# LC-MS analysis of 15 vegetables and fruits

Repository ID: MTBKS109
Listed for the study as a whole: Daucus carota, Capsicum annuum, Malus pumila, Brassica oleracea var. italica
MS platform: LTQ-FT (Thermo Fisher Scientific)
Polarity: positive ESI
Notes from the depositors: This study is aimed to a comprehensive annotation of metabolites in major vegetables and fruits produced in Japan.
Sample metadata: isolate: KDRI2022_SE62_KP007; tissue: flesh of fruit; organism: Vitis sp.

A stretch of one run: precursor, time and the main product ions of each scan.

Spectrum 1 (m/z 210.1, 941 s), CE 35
# mass Intensity
174.9 6
192.9 100

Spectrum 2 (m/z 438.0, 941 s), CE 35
# mass Intensity
347.9 1
394.0 100
419.0 2
420.0 2

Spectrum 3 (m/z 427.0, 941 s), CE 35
# mass Intensity
306.9 73
319.0 96
321.1 3
330.9 5
336.3 16
337.0 100
349.0 3
361.1 2
365.1 2
367.0 71
382.0 18
383.1 25
391.0 12
409.0 78

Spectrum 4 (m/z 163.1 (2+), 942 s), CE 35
# mass Intensity
84.8 10
88.9 7
96.9 16
98.9 3
100.9 2
102.9 3
106.9 21
114.9 7
116.9 40
120.9 4
126.9 12
132.9 2
135.0 8
144.8 100

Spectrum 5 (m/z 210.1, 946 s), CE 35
# mass Intensity
174.9 6
192.9 100

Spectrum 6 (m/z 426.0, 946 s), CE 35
# mass Intensity
229.9 1
306.0 1
318.0 1
335.1 2
336.0 11
382.1 100
407.1 2
408.1 2

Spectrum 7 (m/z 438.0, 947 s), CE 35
# mass Intensity
348.0 1
392.0 2
394.0 100
419.2 2
420.0 2

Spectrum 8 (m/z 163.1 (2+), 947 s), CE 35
# mass Intensity
84.9 9
88.9 9
96.8 21
98.9 5
102.9 5
105.0 2
106.9 20
108.9 2
114.9 6
116.9 56
121.0 4
126.9 15
135.0 12
144.9 100

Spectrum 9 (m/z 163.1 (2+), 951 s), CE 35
# mass Intensity
80.9 2
84.8 9
88.9 3
90.8 2
96.9 21
98.9 2
102.8 4
106.9 21
114.9 7
116.8 54
121.0 2
126.9 13
134.8 11
144.9 100

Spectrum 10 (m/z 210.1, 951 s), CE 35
# mass Intensity
175.0 6
192.9 100

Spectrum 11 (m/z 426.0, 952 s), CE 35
# mass Intensity
229.9 1
276.8 1
306.0 2
335.8 14
365.0 1
382.0 100
407.1 2
408.0 3

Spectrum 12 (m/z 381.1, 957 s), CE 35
# mass Intensity
179.1 12
201.0 30
219.0 33
233.0 13
234.1 10
251.0 58
252.2 9
261.1 7
290.4 26
319.1 9
335.1 8
337.0 69
345.2 8
362.9 100

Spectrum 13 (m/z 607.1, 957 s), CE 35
# mass Intensity
336.7 1
367.1 2
409.1 2
427.1 100
509.1 1

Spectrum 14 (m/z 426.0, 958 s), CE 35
# mass Intensity
306.9 57
319.0 73
321.1 1
330.9 4
336.9 100
348.7 1
365.1 3
367.0 51
381.9 7
383.1 35
390.4 1
391.1 9
397.2 1
409.0 72

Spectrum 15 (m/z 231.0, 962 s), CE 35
# mass Intensity
69.7 14
143.2 21
144.9 19
157.9 14
161.0 15
166.2 11
169.9 11
170.9 19
184.9 71
189.1 21
195.0 26
202.1 12
212.2 52
213.1 100

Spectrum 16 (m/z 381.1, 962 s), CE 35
# mass Intensity
162.1 8
201.0 31
219.0 22
233.0 11
245.1 6
251.1 61
252.0 15
274.9 10
290.7 42
318.8 10
336.5 47
337.1 78
345.1 19
363.0 100

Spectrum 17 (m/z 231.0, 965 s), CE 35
# mass Intensity
127.3 11
141.9 22
145.0 18
158.8 10
161.1 10
169.1 21
175.0 15
183.1 21
184.2 12
185.0 29
202.1 10
203.0 18
212.0 45
213.0 100

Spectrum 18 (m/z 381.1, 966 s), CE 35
# mass Intensity
161.8 12
179.0 8
200.9 41
219.0 35
233.1 20
234.2 13
251.0 43
261.0 8
275.0 8
290.6 52
305.1 9
337.0 91
344.9 12
363.0 100

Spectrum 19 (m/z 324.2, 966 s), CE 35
# mass Intensity
212.2 3
268.2 100

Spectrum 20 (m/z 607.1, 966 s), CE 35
# mass Intensity
319.0 1
336.9 2
348.9 1
367.1 3
409.1 2
427.1 100
442.9 1
509.0 2
510.6 1

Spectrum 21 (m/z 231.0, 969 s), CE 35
# mass Intensity
142.1 9
143.1 8
158.8 13
160.9 8
171.0 9
183.8 12
185.0 78
189.9 9
193.7 9
194.9 13
202.7 15
211.1 8
212.1 14
213.1 100

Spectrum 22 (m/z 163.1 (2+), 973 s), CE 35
# mass Intensity
82.8 2
84.9 7
88.9 5
90.8 2
96.9 16
98.8 2
102.8 5
106.9 11
114.9 8
116.8 55
121.0 2
126.9 15
134.9 8
144.9 100

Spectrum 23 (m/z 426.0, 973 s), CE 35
# mass Intensity
306.0 2
336.0 13
382.1 100
407.1 3
408.0 3

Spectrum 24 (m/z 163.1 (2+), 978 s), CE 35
# mass Intensity
84.9 7
88.9 5
90.8 2
96.8 17
98.9 2
102.8 3
106.9 11
114.9 8
116.9 57
121.0 4
126.9 12
134.9 9
144.9 100
154.1 2

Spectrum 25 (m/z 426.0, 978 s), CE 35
# mass Intensity
230.0 2
306.1 1
336.0 10
382.0 100
407.1 2
408.0 1

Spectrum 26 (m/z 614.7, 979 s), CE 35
# mass Intensity
307.2 24
324.2 57
329.2 18
356.1 30
404.9 37
421.9 28
423.5 39
434.9 25
443.0 22
480.0 25
517.1 69
523.6 38
546.8 100
565.4 23

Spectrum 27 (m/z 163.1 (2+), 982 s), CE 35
# mass Intensity
80.9 2
84.9 8
88.9 2
96.9 18
98.9 2
102.8 2
106.9 15
108.9 2
114.9 8
117.0 52
120.9 4
126.9 16
134.9 11
144.9 100

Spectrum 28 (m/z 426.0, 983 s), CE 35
# mass Intensity
229.9 1
301.9 1
306.0 2
318.1 1
336.0 12
382.0 100
389.3 3
407.2 3
408.0 2

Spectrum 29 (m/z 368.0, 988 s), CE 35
# mass Intensity
188.1 1
233.9 4
236.0 1
248.0 3
259.8 1
277.9 19
307.9 1
321.0 1
322.0 1
324.0 100
349.2 1
350.1 2

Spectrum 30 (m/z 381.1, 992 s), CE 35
# mass Intensity
200.8 32
218.9 46
251.1 74
252.2 12
275.1 11
290.4 36
291.1 24
305.1 22
319.1 16
334.1 15
335.3 17
337.0 100
345.0 24
362.9 83

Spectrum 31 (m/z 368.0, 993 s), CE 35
# mass Intensity
188.0 2
189.1 2
234.0 5
236.0 1
248.0 3
261.9 1
277.9 22
306.0 1
307.9 2
321.2 1
324.0 100
349.2 2
350.0 2

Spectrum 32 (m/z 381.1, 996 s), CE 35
# mass Intensity
161.8 6
201.0 23
218.9 30
251.1 30
252.0 7
261.0 5
290.5 57
291.2 10
308.4 5
335.1 10
336.2 22
337.1 100
362.9 71
363.5 6

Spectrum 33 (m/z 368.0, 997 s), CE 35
# mass Intensity
170.0 1
188.0 2
189.0 1
234.0 5
247.9 2
277.4 1
278.0 20
306.0 1
324.0 100
349.3 2
350.2 3

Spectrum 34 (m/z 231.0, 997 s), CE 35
# mass Intensity
142.9 15
153.1 11
158.9 13
168.7 38
171.1 10
183.1 20
184.9 100
187.0 11
189.7 22
195.0 13
202.1 13
203.0 28
212.4 49
213.1 64

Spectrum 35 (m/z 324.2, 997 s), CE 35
# mass Intensity
212.0 3
268.1 100
288.0 1
306.1 1

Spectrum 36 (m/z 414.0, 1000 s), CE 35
# mass Intensity
118.0 1
170.8 1
293.4 2
294.1 11
297.0 1
301.2 1
306.0 4
324.0 100
347.7 2
368.1 2
370.5 1
395.0 3
395.9 25

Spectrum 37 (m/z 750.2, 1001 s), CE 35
# mass Intensity
557.8 29
569.3 26
651.9 100
660.0 42
712.9 68

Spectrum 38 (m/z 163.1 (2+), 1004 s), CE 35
# mass Intensity
84.8 9
88.9 5
90.9 2
96.9 18
98.9 2
102.7 3
107.0 15
108.9 1
114.9 9
116.9 52
120.9 4
126.9 11
135.0 10
144.9 100

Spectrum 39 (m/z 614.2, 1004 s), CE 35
# mass Intensity
220.9 31
243.1 33
305.8 33
306.6 40
307.4 32
372.8 31
422.3 27
455.2 18
516.0 60
517.4 100
525.9 26
553.8 28
595.9 90
597.5 15

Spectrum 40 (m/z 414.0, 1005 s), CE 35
# mass Intensity
117.9 1
294.0 14
301.1 1
306.0 3
324.0 100
339.9 1
353.8 2
365.9 2
367.9 1
378.1 3
384.0 1
395.9 21

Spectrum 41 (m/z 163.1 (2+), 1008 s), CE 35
# mass Intensity
84.9 9
88.8 6
90.9 3
96.9 16
98.9 2
102.9 2
106.9 16
108.8 2
114.9 8
116.9 55
121.0 4
126.9 16
134.9 14
144.8 100

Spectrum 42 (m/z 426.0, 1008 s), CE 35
# mass Intensity
301.8 1
303.9 2
306.0 1
336.0 9
382.1 100
389.3 1
407.1 6
408.1 3

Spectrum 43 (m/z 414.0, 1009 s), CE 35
# mass Intensity
189.1 2
294.0 13
306.1 2
324.0 100
332.5 1
336.1 1
351.2 1
353.6 2
366.1 3
369.0 2
377.2 2
378.0 2
395.5 13
396.2 13

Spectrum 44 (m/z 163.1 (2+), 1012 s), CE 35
# mass Intensity
84.9 12
88.9 4
90.9 2
96.8 19
98.9 2
102.8 5
106.9 21
114.9 8
116.8 56
118.9 1
121.0 3
126.9 11
134.9 11
144.9 100

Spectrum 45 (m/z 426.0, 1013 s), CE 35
# mass Intensity
304.0 1
305.9 2
322.0 1
335.9 12
365.5 1
380.0 1
382.0 100
389.1 3
390.2 2
407.1 6
408.0 2

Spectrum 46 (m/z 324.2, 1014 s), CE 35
# mass Intensity
212.1 3
268.2 100

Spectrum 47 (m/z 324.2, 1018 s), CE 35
# mass Intensity
212.0 3
268.1 100
306.0 1

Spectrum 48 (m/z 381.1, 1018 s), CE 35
# mass Intensity
201.0 73
219.0 47
251.1 20
275.0 25
290.5 91
291.2 49
319.0 13
321.1 10
336.1 23
337.0 100
345.0 20
346.3 7
353.1 7
363.0 98

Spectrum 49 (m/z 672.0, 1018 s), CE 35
# mass Intensity
307.0 57
455.1 14
478.8 31
480.0 26
481.2 60
482.7 18
491.8 100
510.6 16
556.2 80
573.0 15
573.8 82
599.3 27
635.5 13
654.3 42

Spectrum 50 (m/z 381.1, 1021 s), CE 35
# mass Intensity
162.0 9
200.8 36
219.1 39
233.1 7
247.0 9
248.9 6
251.1 21
271.0 10
290.5 81
300.1 7
335.2 22
336.9 100
362.5 15
363.1 79

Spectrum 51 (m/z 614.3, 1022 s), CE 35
# mass Intensity
235.5 48
329.0 39
436.2 35
439.1 45
462.3 25
463.3 17
464.1 34
479.4 31
480.2 25
516.1 16
516.8 95
518.4 100
533.4 45
595.7 39

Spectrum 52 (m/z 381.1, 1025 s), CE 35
# mass Intensity
116.0 5
200.9 30
216.9 5
219.0 44
251.1 10
289.9 35
290.7 90
319.1 12
335.3 5
336.0 9
337.1 53
345.2 8
353.6 7
363.0 100

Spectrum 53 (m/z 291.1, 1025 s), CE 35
# mass Intensity
115.9 3
157.0 4
158.1 5
175.0 100
200.3 17
201.1 5
210.0 4
213.1 12
217.1 7
231.1 4
245.1 9
256.2 14
273.1 10
274.1 4

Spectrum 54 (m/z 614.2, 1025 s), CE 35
# mass Intensity
308.7 28
399.5 22
452.0 29
531.1 52
596.4 18
598.4 42
603.3 100

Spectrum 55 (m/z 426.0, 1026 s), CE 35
# mass Intensity
301.9 1
304.0 3
305.9 2
317.9 1
321.9 2
336.0 15
366.2 2
382.0 100
389.0 1
390.3 2
407.2 6
408.2 4

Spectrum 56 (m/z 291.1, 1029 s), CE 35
# mass Intensity
157.0 4
158.0 5
175.1 100
200.3 17
201.0 2
210.0 5
213.0 7
217.1 9
231.1 4
232.1 3
245.2 11
256.1 14
273.1 12
274.2 5

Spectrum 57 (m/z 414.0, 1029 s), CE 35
# mass Intensity
117.9 1
171.0 2
201.0 1
294.1 9
301.1 2
306.0 3
324.0 100
327.4 1
339.9 1
366.0 1
369.1 2
377.5 1
395.2 6
396.0 15

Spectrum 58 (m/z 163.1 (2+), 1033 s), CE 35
# mass Intensity
56.9 1
84.9 10
88.9 5
90.9 2
96.8 20
98.9 5
102.8 6
107.0 15
114.8 9
116.9 61
121.0 6
127.0 19
134.9 10
144.9 100

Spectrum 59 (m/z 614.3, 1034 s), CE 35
# mass Intensity
283.3 46
307.5 33
415.1 36
422.2 71
428.8 26
434.1 100
443.9 17
446.0 20
464.0 31
494.1 36
495.3 58
505.4 60
578.2 23
595.4 30

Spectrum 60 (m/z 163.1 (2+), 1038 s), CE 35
# mass Intensity
84.9 6
88.9 4
90.9 2
96.9 15
98.9 2
102.9 5
107.0 13
114.9 8
116.9 50
120.9 2
127.0 13
134.4 1
135.0 7
144.9 100

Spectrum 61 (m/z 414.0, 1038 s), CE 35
# mass Intensity
117.9 1
173.9 1
270.9 1
294.0 20
306.0 1
324.0 100
354.2 1
366.0 2
368.1 1
395.8 22

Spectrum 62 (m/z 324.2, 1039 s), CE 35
# mass Intensity
212.1 3
234.0 1
268.2 100
288.0 1

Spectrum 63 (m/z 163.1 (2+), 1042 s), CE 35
# mass Intensity
84.9 8
89.0 5
90.9 2
96.9 17
99.0 2
102.8 5
107.0 19
108.8 3
114.9 8
116.9 58
121.0 4
126.9 12
134.9 12
144.9 100

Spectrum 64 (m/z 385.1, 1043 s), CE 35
# mass Intensity
259.1 20
265.0 11
277.0 47
289.0 2
294.9 91
301.0 2
307.0 7
318.9 1
325.0 63
330.9 5
336.9 6
349.1 49
367.1 100

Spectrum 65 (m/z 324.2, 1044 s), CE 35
# mass Intensity
212.0 3
234.0 1
268.1 100
288.0 1

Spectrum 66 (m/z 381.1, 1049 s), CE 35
# mass Intensity
145.2 7
201.0 30
219.0 42
251.1 6
274.8 8
290.3 100
291.1 18
308.3 6
321.1 6
335.1 8
336.9 47
351.0 8
353.2 13
362.9 73

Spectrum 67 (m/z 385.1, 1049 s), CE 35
# mass Intensity
259.1 15
265.0 10
276.9 36
281.2 1
289.2 1
294.9 100
300.9 2
306.9 7
319.1 1
325.0 65
331.0 3
336.9 8
349.0 41
367.0 91

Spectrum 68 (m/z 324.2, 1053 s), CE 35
# mass Intensity
212.1 3
268.2 100
306.0 1

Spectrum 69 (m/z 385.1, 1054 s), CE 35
# mass Intensity
222.9 1
259.0 15
265.0 10
277.0 55
287.4 1
294.9 100
301.0 2
306.9 11
319.1 2
325.0 71
330.8 3
337.0 10
349.0 49
367.0 92

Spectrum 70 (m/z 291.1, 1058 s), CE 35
# mass Intensity
157.0 3
158.1 4
175.0 100
200.3 17
201.0 2
210.1 4
213.0 7
217.1 7
231.1 5
232.2 2
245.2 10
256.0 12
273.1 9
274.1 5

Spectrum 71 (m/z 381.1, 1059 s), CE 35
# mass Intensity
116.6 7
201.0 54
219.0 29
252.3 9
290.1 41
290.7 100
296.1 8
331.6 7
335.1 16
336.5 16
337.2 19
344.3 11
345.1 15
362.7 38

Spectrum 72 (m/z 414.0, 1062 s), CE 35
# mass Intensity
175.3 2
294.0 15
306.2 2
324.0 100
354.1 1
378.2 1
395.4 9
396.0 11

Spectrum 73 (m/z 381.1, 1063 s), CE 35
# mass Intensity
201.0 20
219.1 14
251.1 3
260.9 4
290.4 100
291.1 11
292.5 6
301.1 4
335.0 14
336.2 4
337.2 8
339.8 3
345.2 9
363.0 23

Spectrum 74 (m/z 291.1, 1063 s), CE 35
# mass Intensity
157.1 4
158.0 5
175.0 100
200.3 16
201.0 2
210.1 5
213.1 7
217.2 8
231.1 4
232.1 2
245.1 11
256.1 14
273.1 11
274.1 4

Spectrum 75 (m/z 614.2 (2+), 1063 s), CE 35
# mass Intensity
177.2 32
306.5 100
307.4 34
415.3 85
433.3 53
452.0 56
497.0 77
499.2 44
569.0 60

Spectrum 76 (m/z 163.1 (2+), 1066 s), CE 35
# mass Intensity
80.9 1
84.9 11
88.9 5
96.8 17
98.9 2
102.9 3
106.9 20
108.9 3
114.8 7
116.9 54
121.0 4
126.9 16
135.0 8
144.9 100

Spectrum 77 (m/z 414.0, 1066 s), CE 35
# mass Intensity
294.1 14
301.1 2
306.1 4
324.1 100
332.8 1
339.9 1
354.2 1
369.6 2
377.9 1
395.4 5
396.1 20

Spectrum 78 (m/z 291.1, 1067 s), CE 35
# mass Intensity
130.0 2
157.0 4
158.0 5
175.0 100
200.4 13
210.1 3
213.0 8
217.2 7
231.1 3
232.2 2
245.2 10
256.1 10
273.1 9
274.1 5

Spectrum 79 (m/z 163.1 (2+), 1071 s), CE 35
# mass Intensity
84.8 10
88.9 4
91.0 2
96.9 18
99.0 3
102.8 5
106.9 15
108.7 2
114.8 9
117.0 57
121.0 5
126.9 16
135.0 8
144.9 100

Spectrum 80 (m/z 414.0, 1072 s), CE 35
# mass Intensity
276.0 1
294.1 12
311.3 1
324.0 100
335.4 1
354.1 4
366.1 3
378.0 2
395.4 10
396.1 7

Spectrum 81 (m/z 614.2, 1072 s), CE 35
# mass Intensity
243.9 65
261.1 32
308.4 83
354.2 35
397.2 93
403.8 41
415.0 20
422.0 21
435.4 21
567.3 52
568.3 36
578.0 100
595.9 47
597.5 46

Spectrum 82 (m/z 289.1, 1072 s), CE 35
# mass Intensity
109.0 9
127.0 33
144.9 15
163.0 17
199.1 18
207.1 11
208.0 11
211.0 9
223.0 9
226.9 12
243.1 16
253.1 30
271.0 100
280.0 47

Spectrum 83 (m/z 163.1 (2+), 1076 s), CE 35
# mass Intensity
84.8 7
88.9 6
90.9 3
96.9 17
98.9 3
100.9 2
102.9 5
107.0 20
114.8 9
117.0 51
120.9 4
126.8 18
134.8 8
144.9 100

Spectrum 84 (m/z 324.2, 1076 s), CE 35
# mass Intensity
212.0 3
234.0 1
268.2 100

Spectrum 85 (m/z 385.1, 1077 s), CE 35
# mass Intensity
259.0 12
265.0 8
277.0 46
281.2 2
294.9 86
306.9 8
319.1 2
324.9 57
330.9 4
336.5 2
337.2 1
348.5 3
349.1 35
367.0 100

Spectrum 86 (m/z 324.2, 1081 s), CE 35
# mass Intensity
212.0 4
233.9 1
268.1 100
287.9 1
306.0 1

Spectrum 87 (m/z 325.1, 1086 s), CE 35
# mass Intensity
162.8 4
163.7 4
213.0 3
248.0 3
253.9 4
259.1 4
268.2 24
269.2 100
270.2 15
272.0 18
280.1 3
289.4 16
290.0 40
308.0 24

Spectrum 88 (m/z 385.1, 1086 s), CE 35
# mass Intensity
259.0 12
265.1 5
276.9 40
281.2 2
289.1 2
295.0 79
307.0 6
319.0 2
325.0 59
327.1 2
331.1 4
337.0 5
349.1 33
367.1 100

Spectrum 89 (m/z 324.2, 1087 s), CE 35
# mass Intensity
212.1 4
233.9 1
268.1 100
305.9 1

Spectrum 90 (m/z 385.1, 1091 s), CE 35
# mass Intensity
240.9 2
247.1 2
259.0 15
265.0 10
276.9 46
294.9 100
301.1 3
307.0 8
319.0 2
325.0 67
331.0 6
336.9 5
349.0 50
367.0 96

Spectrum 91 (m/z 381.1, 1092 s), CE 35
# mass Intensity
201.0 34
219.0 57
255.1 7
290.7 100
292.8 7
304.8 12
308.4 9
319.3 9
321.2 8
335.0 20
337.0 23
345.0 15
363.0 82
371.5 17
